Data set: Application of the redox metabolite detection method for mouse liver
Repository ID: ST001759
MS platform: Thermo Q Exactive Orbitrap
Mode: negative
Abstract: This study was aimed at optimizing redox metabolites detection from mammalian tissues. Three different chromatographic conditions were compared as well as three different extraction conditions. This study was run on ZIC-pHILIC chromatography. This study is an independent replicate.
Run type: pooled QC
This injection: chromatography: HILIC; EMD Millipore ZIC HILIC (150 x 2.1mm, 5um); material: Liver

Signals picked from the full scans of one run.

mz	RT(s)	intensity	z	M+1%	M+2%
185.158	173	1.1e5	-	-	-
96.979	173	9.2e4	-	-	-
429.121	173	7.2e4	-	-	-
297.051	173	7.1e4	-	-	-
197.990	173	5.8e4	-	-	-
322.912	173	4.8e4	-	-	-
136.043	173	4.0e4	-	-	-
169.101	173	3.8e4	-	-	-
430.115	174	9.1e4	-	-	-
121.030	175	5.2e5	1	9	-
115.077	175	4.5e5	-	-	-
135.972	175	4.2e5	-	-	-
116.929	175	3.0e5	-	-	-
89.025	175	2.4e5	-	-	-
101.062	175	2.2e5	-	-	-
76.971	175	2.2e5	-	-	-
184.964	175	1.6e5	-	-	-
261.153	175	1.4e5	-	-	-
95.982	175	1.3e5	-	-	-
130.933	175	8.8e4	-	-	-
297.102	175	6.9e4	1	21	-
98.027	175	5.9e4	-	-	-
122.970	175	5.5e4	-	-	-
120.011	175	3.7e4	-	-	-
396.951	175	3.7e4	-	-	-
428.118	176	3.0e5	-	-	-
398.107	176	2.3e5	1	21	32
414.102	176	9.7e4	1	29	34
284.272	176	9.0e4	-	-	-
98.003	176	4.1e4	-	-	-
157.012	178	1.3e5	-	-	-
255.227	178	1.3e5	-	-	-
118.044	178	7.9e4	-	-	-
281.241	178	6.7e4	-	-	-
102.058	178	4.5e4	-	-	-
135.975	179	4.8e5	-	-	-
283.271	179	4.7e5	-	-	-
220.184	179	3.6e5	-	-	-
147.024	179	2.5e5	-	-	-
100.988	179	2.3e5	-	-	-
101.063	179	2.2e5	-	-	-
105.939	179	2.0e5	-	-	-
161.994	179	1.6e5	-	-	-
190.060	179	1.5e5	-	-	-
168.087	179	1.5e5	-	-	-
123.905	179	1.2e5	-	-	-
196.990	179	1.2e5	-	-	-
105.021	179	1.1e5	-	-	-
178.056	179	1.1e5	-	-	-
177.097	179	1.1e5	-	-	-
158.131	179	1.0e5	-	-	-
228.015	179	9.8e4	2	29	-
117.059	179	9.7e4	-	-	-
135.034	179	9.5e4	-	-	-
185.160	179	9.4e4	-	-	-
84.011	179	8.3e4	-	-	-
430.119	179	7.6e4	1	21	-
144.034	179	7.5e4	-	-	-
128.039	179	7.4e4	-	-	-
239.066	179	6.4e4	-	-	-
135.049	179	6.4e4	-	-	-
111.011	179	6.3e4	-	-	-
154.092	179	5.9e4	-	-	-
171.071	179	5.5e4	-	-	-
141.097	179	4.9e4	-	-	-
226.023	179	3.9e4	-	-	-
140.983	179	3.7e4	-	-	-
91.024	181	5.4e5	-	-	-
115.078	181	4.1e5	-	-	-
89.026	181	2.4e5	-	-	-
76.971	181	2.3e5	-	-	-
114.940	181	2.3e5	-	-	-
293.184	181	1.4e5	-	-	-
237.130	181	1.4e5	1	12	-
116.938	181	1.1e5	-	-	-
200.179	181	8.8e4	-	-	-
122.998	181	4.9e4	-	-	-
117.932	181	4.6e4	-	-	-
145.128	181	4.3e4	-	-	-
120.012	181	4.3e4	-	-	-
227.213	182	4.9e5	-	-	-
157.015	182	3.8e5	-	-	-
179.016	182	2.9e5	-	-	-
148.989	182	1.7e5	-	-	-
222.982	182	1.6e5	-	-	-
184.971	182	1.4e5	-	-	-
255.256	182	1.3e5	-	-	-
255.217	182	6.9e4	-	-	-
147.021	182	5.4e4	-	-	-
256.243	184	3.6e5	-	-	-
101.064	184	1.9e5	-	-	-
100.988	184	1.8e5	-	-	-
228.015	184	6.2e4	-	-	-
122.036	184	5.3e4	-	-	-
224.983	184	5.3e4	-	-	-
94.987	185	4.6e5	-	-	-
121.006	185	2.0e5	-	-	-
91.028	185	1.1e5	-	-	-
193.004	185	7.3e4	-	-	-
241.218	185	3.7e4	-	-	-
414.105	187	4.8e5	-	-	-
115.080	187	4.5e5	-	-	-
138.024	187	2.2e5	-	-	-
319.148	187	4.2e4	-	-	-
221.807	187	4.2e4	-	-	-
239.146	187	3.9e4	-	-	-
245.099	187	3.6e4	-	-	-
818.583	188	4.0e5	-	-	-
112.989	188	3.3e5	-	-	-
100.988	188	2.4e5	-	-	-
101.064	188	2.3e5	-	-	-
76.972	188	2.2e5	-	-	-
105.939	188	2.2e5	-	-	-
165.046	188	1.9e5	-	-	-
123.905	188	1.3e5	-	-	-
107.937	188	1.0e5	-	-	-
239.069	188	6.2e4	-	-	-
122.971	188	5.9e4	-	-	-
170.033	188	5.9e4	-	-	-
183.108	188	5.0e4	-	-	-
169.128	188	4.7e4	-	-	-
132.872	188	4.6e4	-	-	-
158.087	188	4.5e4	-	-	-
227.215	188	3.7e4	-	-	-
117.059	190	3.7e5	-	-	-
89.027	190	2.9e5	-	-	-
151.044	190	1.7e5	-	-	-
158.131	190	1.1e5	-	-	-
254.705	190	1.0e5	3	34	-
116.937	190	8.8e4	-	-	-
155.112	190	6.4e4	-	-	-
397.007	190	5.4e4	-	-	-
161.014	190	5.1e4	-	-	-
185.087	190	4.7e4	-	-	-
130.934	191	1.2e5	-	-	-
135.034	191	8.5e4	-	-	-
122.007	191	8.2e4	-	-	-
269.086	191	6.8e4	-	-	-
147.034	191	6.6e4	-	-	-
145.055	191	5.6e4	-	-	-
131.039	191	5.3e4	-	-	-
171.071	191	5.2e4	-	-	-
228.938	191	4.4e4	-	-	-
198.960	191	4.3e4	-	-	-
74.992	191	4.3e4	-	-	-
111.048	191	4.0e4	-	-	-
187.103	191	3.7e4	-	-	-
103.043	191	3.6e4	-	-	-
153.097	191	3.6e4	-	-	-
104.002	191	3.6e4	-	-	-
458.919	193	3.1e5	1	18	-
365.984	193	2.8e5	-	-	-
114.940	193	1.8e5	-	-	-
105.938	193	1.8e5	-	-	-
447.984	193	1.5e5	-	-	-
415.109	193	1.5e5	-	-	-
274.991	193	8.0e4	-	-	-
417.106	193	5.5e4	-	-	-
117.932	193	4.2e4	-	-	-
396.095	193	3.6e4	-	-	-
426.971	194	5.3e5	-	-	-
121.036	194	4.6e5	1	7	-
255.251	194	3.0e5	-	-	-
150.006	194	2.7e5	-	-	-
122.997	194	2.1e5	-	-	-
281.269	194	1.5e5	-	-	-
122.048	194	1.3e5	-	-	-
111.011	194	1.2e5	-	-	-
99.011	194	1.2e5	-	-	-
185.122	194	1.1e5	-	-	-
122.010	194	8.2e4	-	-	-
250.157	194	5.0e4	-	-	-
416.102	196	2.2e5	-	-	-
319.977	196	2.1e5	-	-	-
460.915	196	5.9e4	-	-	-
344.043	196	4.6e4	-	-	-
366.989	196	4.4e4	-	-	-
187.029	197	5.2e5	1	9	-
116.931	197	2.7e5	-	-	-
166.057	197	2.4e5	-	-	-
866.576	197	8.2e4	-	-	-
131.037	197	6.1e4	-	-	-
847.612	197	5.4e4	-	-	-
870.608	197	5.2e4	-	-	-
327.081	197	4.4e4	-	-	-
155.074	197	3.9e4	-	-	-
165.022	199	4.5e5	1	9	-
112.988	199	3.3e5	-	-	-
180.991	199	2.6e5	-	-	-
150.000	199	2.6e5	-	-	-
165.043	199	2.1e5	-	-	-
842.576	199	1.1e5	1	55	-
136.996	199	9.2e4	-	-	-
213.190	199	9.2e4	-	-	-
200.177	199	9.0e4	-	-	-
172.961	199	8.4e4	-	-	-
224.982	199	6.3e4	-	-	-
75.010	199	5.5e4	-	-	-
188.943	199	5.3e4	-	-	-
146.032	199	5.3e4	-	-	-
169.127	199	4.8e4	-	-	-
766.557	199	4.8e4	-	-	-
116.962	199	4.8e4	-	-	-
213.016	199	4.5e4	-	-	-
137.027	199	4.2e4	-	-	-
138.022	200	2.5e5	-	-	-
161.992	200	1.4e5	-	-	-
95.982	200	1.3e5	-	-	-
80.967	200	1.1e5	-	-	-
124.994	200	9.4e4	-	-	-
821.592	200	8.9e4	-	-	-
122.005	200	8.7e4	-	-	-
322.914	200	7.3e4	-	-	-
220.152	200	6.3e4	-	-	-
87.011	200	5.7e4	-	-	-
183.106	200	5.5e4	-	-	-
448.976	200	5.2e4	-	-	-
194.872	200	4.9e4	-	-	-
102.058	200	4.6e4	-	-	-
198.958	200	4.2e4	-	-	-
122.035	200	4.1e4	-	-	-
176.042	200	3.9e4	-	-	-
84.992	200	3.8e4	-	-	-
251.108	200	3.6e4	-	-	-
115.078	202	4.2e5	-	-	-
89.026	202	3.2e5	-	-	-
87.047	202	2.5e5	-	-	-
142.966	202	1.6e5	-	-	-
248.083	202	1.4e5	-	-	-
90.973	202	4.9e4	-	-	-
141.095	202	4.8e4	-	-	-
182.966	203	3.6e5	-	-	-
93.036	203	1.9e5	-	-	-
133.090	203	1.9e5	-	-	-
136.006	203	1.7e5	-	-	-
158.129	203	1.1e5	-	-	-
144.114	203	1.1e5	-	-	-
110.027	203	8.1e4	-	-	-
155.110	203	6.8e4	-	-	-
488.920	203	6.6e4	-	-	-
149.100	203	5.4e4	-	-	-
239.205	203	5.3e4	-	-	-
120.012	203	5.3e4	-	-	-
426.974	205	4.8e5	-	-	-
338.963	205	4.7e5	-	-	-
179.003	205	1.9e5	-	-	-
448.927	205	1.7e5	1	21	-
264.165	205	1.6e5	-	-	-
426.984	205	1.3e5	-	-	-
179.992	205	1.2e5	-	-	-
129.058	205	1.2e5	-	-	-
185.963	205	1.0e5	-	-	-
143.074	205	9.1e4	-	-	-
404.201	205	8.5e4	-	-	-
239.064	205	6.6e4	-	-	-
195.007	205	6.1e4	-	-	-
223.032	205	6.0e4	-	-	-
166.000	205	6.0e4	-	-	-
153.009	205	5.8e4	-	-	-
151.054	205	5.6e4	-	-	-
225.190	205	5.5e4	-	-	-
155.979	205	4.4e4	-	-	-
196.870	205	4.2e4	-	-	-
404.936	205	4.0e4	-	-	-
253.221	206	4.4e5	1	20	-
87.046	206	3.5e5	-	-	-
183.069	206	3.1e5	-	-	-
265.152	206	3.0e5	-	-	-
279.237	206	2.9e5	-	-	-
94.985	206	2.6e5	-	-	-
289.957	206	2.1e5	-	-	-
382.953	206	2.1e5	-	-	-
152.998	206	1.9e5	-	-	-
233.158	206	1.9e5	-	-	-
269.253	206	1.7e5	-	-	-
171.105	206	1.6e5	-	-	-
293.182	206	1.5e5	-	-	-
129.022	206	1.4e5	-	-	-
430.933	206	1.3e5	-	-	-
235.174	206	1.2e5	-	-	-
294.965	206	1.0e5	-	-	-
268.050	206	9.0e4	-	-	-
114.970	206	8.4e4	-	-	-
526.870	206	7.4e4	1	55	-
261.962	206	6.9e4	-	-	-
844.590	206	6.4e4	-	-	-
224.086	206	6.0e4	-	-	-
242.225	206	6.0e4	-	-	-
135.048	206	5.8e4	-	-	-
98.027	206	5.4e4	-	-	-
171.069	206	5.3e4	-	-	-
149.997	206	4.5e4	-	-	-
115.006	206	4.3e4	-	-	-
520.971	207	4.9e4	-	-	-
138.021	208	4.0e5	-	-	-
818.572	208	2.5e5	-	-	-
147.022	208	2.2e5	-	-	-
150.993	208	1.9e5	-	-	-
820.587	208	1.7e5	-	-	-
123.010	208	1.7e5	-	-	-
73.031	208	1.4e5	-	-	-
205.163	208	1.4e5	-	-	-
291.961	208	1.3e5	-	-	-
128.966	208	9.3e4	-	-	-
146.027	208	6.2e4	-	-	-
124.989	208	5.9e4	-	-	-
340.959	208	5.7e4	-	-	-
371.072	208	5.2e4	-	-	-
867.579	208	4.6e4	-	-	-
163.064	208	4.6e4	-	-	-
456.946	209	7.3e4	-	-	-
94.980	209	3.0e5	-	-	-
148.992	209	2.7e5	-	-	-
822.922	209	2.3e5	-	-	-
168.084	209	1.4e5	-	-	-
230.950	209	1.4e5	-	-	-
293.973	209	1.4e5	-	-	-
143.106	209	1.0e5	-	-	-
281.244	209	9.6e4	-	-	-
142.053	209	7.2e4	-	-	-
212.968	209	5.9e4	-	-	-
223.080	209	4.2e4	-	-	-
229.061	209	3.6e4	-	-	-
182.966	210	4.1e5	-	-	-
256.240	210	3.8e5	-	-	-
185.114	210	2.0e5	-	-	-
394.903	210	1.8e5	-	-	-
395.030	210	1.7e5	-	-	-
110.990	210	1.6e5	-	-	-
96.961	210	1.2e5	-	-	-
340.208	210	1.1e5	-	-	-
312.177	210	1.0e5	-	-	-
394.918	210	1.0e5	-	-	-
145.053	210	9.5e4	-	-	-
280.241	210	7.5e4	-	-	-
532.952	210	5.0e4	-	-	-
496.894	210	4.9e4	-	-	-
432.925	210	3.8e4	-	-	-
814.929	212	1.3e5	-	-	-
276.984	212	1.1e5	-	-	-
101.026	212	8.5e4	-	-	-
335.139	212	7.7e4	-	-	-
418.947	212	7.3e4	-	-	-
156.961	213	1.8e5	-	-	-
531.949	213	1.8e5	-	-	-
372.960	213	1.2e5	-	-	-
689.162	213	9.4e4	-	-	-
250.148	213	7.9e4	-	-	-
662.133	215	4.9e4	-	-	-
89.025	215	4.1e5	-	-	-
282.255	215	3.6e5	-	-	-
257.935	215	2.5e5	-	-	-
151.042	215	2.2e5	-	-	-
135.032	215	2.0e5	-	-	-
237.127	215	1.4e5	-	-	-
459.333	215	9.2e4	-	-	-
112.986	216	3.1e5	-	-	-
76.971	216	2.8e5	-	-	-
258.033	216	2.1e5	-	-	-
186.014	216	2.0e5	-	-	-
395.941	216	1.8e5	-	-	-
115.042	216	1.8e5	-	-	-
394.759	216	1.8e5	-	-	-
228.207	216	1.5e5	-	-	-
249.152	216	1.4e5	-	-	-
618.963	216	9.6e4	-	-	-
256.977	218	3.9e5	-	-	-
101.062	218	2.7e5	-	-	-
417.955	218	1.3e5	-	-	-
529.969	218	1.2e5	-	-	-
483.902	218	1.1e5	-	-	-
306.971	219	3.5e5	-	-	-
241.221	219	4.2e5	-	-	-
185.970	219	3.9e5	-	-	-
261.992	219	2.6e5	-	-	-
661.130	219	2.2e5	-	-	-
794.948	221	4.9e5	-	-	-
322.994	221	2.6e5	-	-	-
205.977	222	5.2e5	-	-	-
261.503	223	3.9e5	-	-	-
259.961	225	4.1e5	-	-	-
82.997	228	4.9e5	-	-	-
269.252	228	2.4e5	-	-	-
273.996	229	3.8e5	-	-	-
307.024	229	3.5e5	-	-	-
78.907	230	4.6e5	-	-	-
351.003	231	5.4e5	-	-	-
353.979	233	5.2e5	-	-	-
112.987	233	4.9e5	-	-	-
94.997	233	4.6e5	-	-	-
241.218	234	4.1e5	-	-	-
256.241	237	5.5e5	-	-	-
243.989	237	4.9e5	-	-	-
140.992	237	4.8e5	-	-	-
115.077	238	5.0e5	-	-	-
311.174	238	3.8e5	-	-	-
259.970	240	5.4e5	-	-	-
184.963	240	5.2e5	-	-	-
189.994	240	3.4e5	-	-	-
426.940	240	2.4e5	-	-	-
